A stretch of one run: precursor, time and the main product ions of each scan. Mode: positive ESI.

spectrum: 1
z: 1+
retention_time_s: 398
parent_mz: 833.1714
Mz: [492.1053, 491.0970, 312.0626, 653.1298, 473.0863, 294.0522, 163.0391, 311.0544, 455.0740, 295.0610, 293.0448, 474.0950, 180.0418]
h: [100, 69, 48, 21, 19, 17, 13, 11, 10, 6, 6, 5, 5]

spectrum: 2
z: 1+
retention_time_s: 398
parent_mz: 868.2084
Mz: [492.1053, 473.0871, 312.0626, 653.1290, 294.0522, 491.0977, 163.0390, 455.0761, 181.0495, 293.0446, 139.0389, 311.0559]
h: [100, 32, 27, 21, 17, 16, 15, 10, 8, 8, 5, 5]

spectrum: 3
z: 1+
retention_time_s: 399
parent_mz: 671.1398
Mz: [312.0627, 473.0875, 163.0388, 330.0735, 311.0551, 491.0986, 295.0617, 336.7730, 294.0523, 329.0639, 139.0401, 283.0632, 572.3511, 455.0745, 150.0313, 518.2886, 290.7072, 649.3694, 400.8346, 496.3178, 109.9683, 187.1536]
h: [100, 37, 36, 35, 33, 24, 23, 12, 11, 10, 9, 9, 9, 8, 7, 7, 7, 7, 7, 7, 6, 6]

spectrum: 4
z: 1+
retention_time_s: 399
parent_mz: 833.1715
Mz: [492.1051, 491.0966, 312.0626, 473.0866, 653.1265, 163.0386, 294.0534, 311.0541, 747.0987, 455.0781, 180.0416, 293.0487, 207.2305, 151.1639, 72.0913]
h: [100, 52, 45, 20, 18, 14, 13, 13, 11, 9, 8, 7, 7, 6, 5]

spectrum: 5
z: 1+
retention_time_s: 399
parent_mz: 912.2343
Mz: [163.0390, 353.0655, 203.0338, 371.0759, 327.0862]
h: [100, 41, 30, 5, 4]

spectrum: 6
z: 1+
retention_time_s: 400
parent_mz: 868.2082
Mz: [492.1053, 163.0390, 473.0866, 491.0975, 312.0628, 294.0522, 653.1289, 455.0753, 293.0444, 181.0494, 139.0390, 311.0543]
h: [100, 52, 34, 31, 30, 26, 22, 16, 16, 11, 5, 5]

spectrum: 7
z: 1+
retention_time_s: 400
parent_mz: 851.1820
Mz: [163.0389, 492.1062, 491.0981, 312.0622, 294.0517, 330.0738, 293.0441]
h: [100, 18, 17, 15, 13, 11, 8]

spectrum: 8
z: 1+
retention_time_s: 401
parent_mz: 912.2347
Mz: [163.0391, 353.0654, 203.0339, 371.0771]
h: [100, 46, 22, 7]

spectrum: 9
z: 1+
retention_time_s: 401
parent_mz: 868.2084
Mz: [163.0390, 492.1054, 491.0975, 312.0630, 294.0523, 653.1307, 293.0442, 473.0869, 455.0750, 181.0492, 311.0549, 330.0751, 139.0391]
h: [100, 53, 32, 19, 18, 14, 13, 13, 11, 6, 5, 5, 4]

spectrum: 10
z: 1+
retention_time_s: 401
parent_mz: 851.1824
Mz: [163.0390, 492.1054, 312.0616, 491.0974, 294.0533, 330.0730, 293.0444, 336.8467, 653.1233]
h: [100, 19, 18, 17, 14, 9, 5, 5, 4]

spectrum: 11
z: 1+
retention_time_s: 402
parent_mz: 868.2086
Mz: [492.1052, 163.0390, 491.0972, 653.1292, 312.0630, 473.0890, 294.0523, 181.0496, 455.0779, 293.0435, 139.0392, 311.0554, 295.0593, 653.0315, 371.0794, 180.0419]
h: [100, 83, 70, 51, 39, 23, 23, 16, 15, 13, 10, 10, 5, 5, 4, 4]

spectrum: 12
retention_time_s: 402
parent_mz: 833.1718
Mz: [491.0973, 492.1055, 653.1293, 312.0624, 455.0760, 294.0521, 311.0553, 473.0879, 163.0389]
h: [100, 73, 53, 17, 14, 11, 8, 8, 6]

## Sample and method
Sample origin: Zamioculcas zamiifolia
Acquired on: Orbitrap Fusion
Material: leaf
Setting: botanical garden, adult live plants
Title: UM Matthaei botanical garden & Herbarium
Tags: Plant peptides
